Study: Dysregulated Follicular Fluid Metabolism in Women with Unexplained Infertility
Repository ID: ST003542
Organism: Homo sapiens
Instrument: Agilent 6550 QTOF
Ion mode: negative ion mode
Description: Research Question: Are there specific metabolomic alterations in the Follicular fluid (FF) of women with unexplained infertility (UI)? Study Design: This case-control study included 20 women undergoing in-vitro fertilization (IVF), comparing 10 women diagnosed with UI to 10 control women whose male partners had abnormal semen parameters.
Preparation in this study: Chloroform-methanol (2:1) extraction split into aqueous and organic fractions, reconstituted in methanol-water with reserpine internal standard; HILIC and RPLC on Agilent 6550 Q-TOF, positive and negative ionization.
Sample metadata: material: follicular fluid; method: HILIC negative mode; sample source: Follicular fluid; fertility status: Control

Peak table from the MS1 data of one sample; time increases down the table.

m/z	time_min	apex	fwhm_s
953.018	6.10	6.2e2	55
955.031	6.10	6.2e2	58
750.994	6.10	6.2e2	27
915.016	6.10	6.1e2	48
822.023	6.10	5.9e2	18
735.038	6.10	5.6e2	23
867.017	6.10	5.5e2	39
924.027	6.10	5.5e2	15
795.023	6.10	5.5e2	41
918.020	6.10	5.5e2	20
906.026	6.10	5.4e2	21
723.004	6.10	5.4e2	24
732.020	6.10	5.4e2	30
834.035	6.10	5.2e2	21
700.024	6.10	5.1e2	16
685.011	6.10	5.1e2	45
733.008	6.10	4.9e2	29
745.022	6.10	4.9e2	27
764.034	6.10	4.8e2	25
233.041	6.17	1.7e3	18
283.022	6.17	1.4e3	18
857.012	6.17	9.0e2	34
923.037	6.17	8.6e2	19
887.020	6.17	8.3e2	31
831.020	6.17	8.2e2	71
833.016	6.17	8.1e2	32
965.015	6.17	8.0e2	32
318.997	6.17	7.9e2	28
855.009	6.17	7.7e2	40
979.029	6.17	7.7e2	34
805.018	6.17	7.6e2	41
943.028	6.17	7.5e2	20
937.021	6.17	7.5e2	41
931.023	6.17	7.4e2	40
893.019	6.17	7.4e2	31
903.029	6.17	7.2e2	34
974.034	6.17	7.2e2	21
829.020	6.17	7.2e2	72
773.019	6.17	7.1e2	29
795.008	6.17	7.0e2	23
935.022	6.17	6.9e2	40
971.036	6.17	6.8e2	20
777.010	6.17	6.7e2	26
721.008	6.17	6.7e2	66
811.022	6.17	6.7e2	31
868.022	6.17	6.6e2	30
892.028	6.17	6.6e2	27
949.029	6.17	6.5e2	54
827.016	6.17	6.5e2	48
929.027	6.17	6.4e2	34
763.020	6.17	6.4e2	24
972.023	6.17	6.4e2	25
877.027	6.17	6.3e2	37
885.013	6.17	6.3e2	28
909.013	6.17	6.3e2	30
753.024	6.17	6.2e2	16
755.016	6.17	6.1e2	51
812.015	6.17	6.1e2	23
890.047	6.17	6.0e2	27
731.010	6.17	6.0e2	41
727.019	6.17	5.8e2	21
840.029	6.17	5.7e2	20
940.035	6.17	5.7e2	29
990.022	6.17	5.6e2	17
946.032	6.17	5.5e2	18
836.021	6.17	5.4e2	20
789.009	6.17	5.4e2	35
752.023	6.17	5.3e2	31
878.013	6.17	5.3e2	29
837.039	6.17	4.9e2	23
684.012	6.17	4.9e2	31
691.009	6.17	4.6e2	30
698.012	6.17	4.1e2	21
277.066	6.21	2.1e3	23
259.016	6.21	1.9e3	31
207.042	6.21	1.5e3	16
859.023	6.21	9.1e2	25
841.014	6.21	7.7e2	26
910.029	6.21	7.4e2	25
851.020	6.21	7.4e2	35
863.025	6.21	7.2e2	44
889.022	6.21	7.2e2	48
967.031	6.21	7.1e2	38
819.019	6.21	7.0e2	72
775.012	6.21	7.0e2	38
913.018	6.21	6.9e2	42
853.016	6.21	6.8e2	19
921.016	6.21	6.8e2	32
879.006	6.21	6.8e2	16
865.013	6.21	6.8e2	43
749.021	6.21	6.5e2	38
961.017	6.21	6.5e2	28
803.021	6.21	6.5e2	23
904.016	6.21	6.4e2	48
884.018	6.21	6.4e2	25
717.018	6.21	6.3e2	18
896.026	6.21	6.3e2	26
870.024	6.21	6.2e2	29
792.020	6.21	6.2e2	20
881.017	6.21	6.1e2	37
903.011	6.21	6.1e2	46
997.023	6.21	6.1e2	23
265.089	6.21	5.7e2	40
138.015	6.21	5.6e2	20
797.015	6.21	5.5e2	33
753.001	6.21	5.4e2	24
787.012	6.21	5.4e2	23
667.011	6.21	5.2e2	31
677.001	6.21	4.8e2	16
119.030	6.26	1.6e3	20
101.020	6.26	1.1e3	19
253.013	6.26	9.1e2	48
453.063	6.26	6.5e2	11
715.016	6.26	6.2e2	37
902.030	6.26	6.2e2	23
785.017	6.26	5.9e2	50
784.018	6.26	5.8e2	23
874.012	6.26	5.7e2	21
311.086	6.26	4.9e2	13
201.052	6.30	2.0e3	16
545.339	6.30	1.8e3	27
123.898	6.30	1.4e3	133
161.041	6.30	1.2e3	27
441.294	6.30	8.2e2	13
137.021	6.30	6.6e2	17
431.165	6.36	1.6e3	8
611.132	6.36	1.4e3	31
319.084	6.36	1.1e3	28
441.093	6.36	1.0e3	57
334.135	6.36	9.0e2	16
174.054	6.36	8.8e2	19
502.202	6.36	7.8e2	53
457.178	6.36	6.7e2	49
405.171	6.39	6.2e2	16
781.001	6.39	4.4e2	11
289.063	6.43	1.1e3	23
351.088	6.43	6.3e2	29
861.031	6.43	5.7e2	23
804.555	6.43	4.9e2	52
981.034	6.43	4.9e2	43
116.923	6.49	1.7e3	72
329.892	6.49	1.7e3	34
299.945	6.49	1.5e3	47
331.889	6.49	1.1e3	34
392.078	6.49	1.0e3	17
122.890	6.49	9.1e2	41
365.869	6.49	8.4e2	36
263.882	6.49	6.6e2	45
411.929	6.49	4.7e2	50
869.000	6.49	3.9e2	44
310.997	6.56	1.4e3	25
350.052	6.56	1.1e3	50
194.900	6.56	1.1e3	41
231.025	6.56	9.1e2	38
186.868	6.56	8.4e2	46
802.545	6.56	8.2e2	54
570.320	6.56	7.8e2	21
452.092	6.56	7.5e2	21
129.014	6.56	6.8e2	45
244.022	6.56	6.6e2	31
203.793	6.56	5.5e2	35
349.183	6.56	5.1e2	29
151.870	6.56	4.9e2	45
793.009	6.56	4.8e2	39
491.255	6.56	4.5e2	21
459.159	6.61	2.0e3	41
135.890	6.61	1.8e3	56
530.194	6.61	1.2e3	15
170.013	6.61	8.7e2	45
461.154	6.61	7.6e2	41
293.916	6.61	6.6e2	41
616.279	6.61	6.2e2	25
476.204	6.61	5.8e2	40
420.217	6.61	5.3e2	21
442.189	6.61	4.8e2	43
249.929	6.61	3.9e2	15
283.256	6.61	3.8e2	41
169.828	6.68	1.1e3	45
545.242	6.68	1.1e3	18
390.120	6.68	9.5e2	49
171.014	6.68	8.0e2	114
362.128	6.68	5.7e2	53
174.008	6.68	5.6e2	52
181.832	6.68	4.6e2	41
969.017	6.68	4.3e2	18
233.973	6.74	1.1e3	52
465.110	6.74	1.0e3	46
439.099	6.74	9.7e2	41
258.812	6.74	9.7e2	45
166.828	6.74	8.9e2	47
167.832	6.74	8.9e2	45
114.999	6.74	8.8e2	134
261.885	6.74	8.7e2	46
121.025	6.74	7.8e2	57
234.968	6.74	7.5e2	39
250.036	6.74	5.9e2	24
126.999	6.74	5.0e2	50
177.839	6.74	5.0e2	21
433.160	6.74	4.4e2	21
877.012	6.74	4.4e2	28
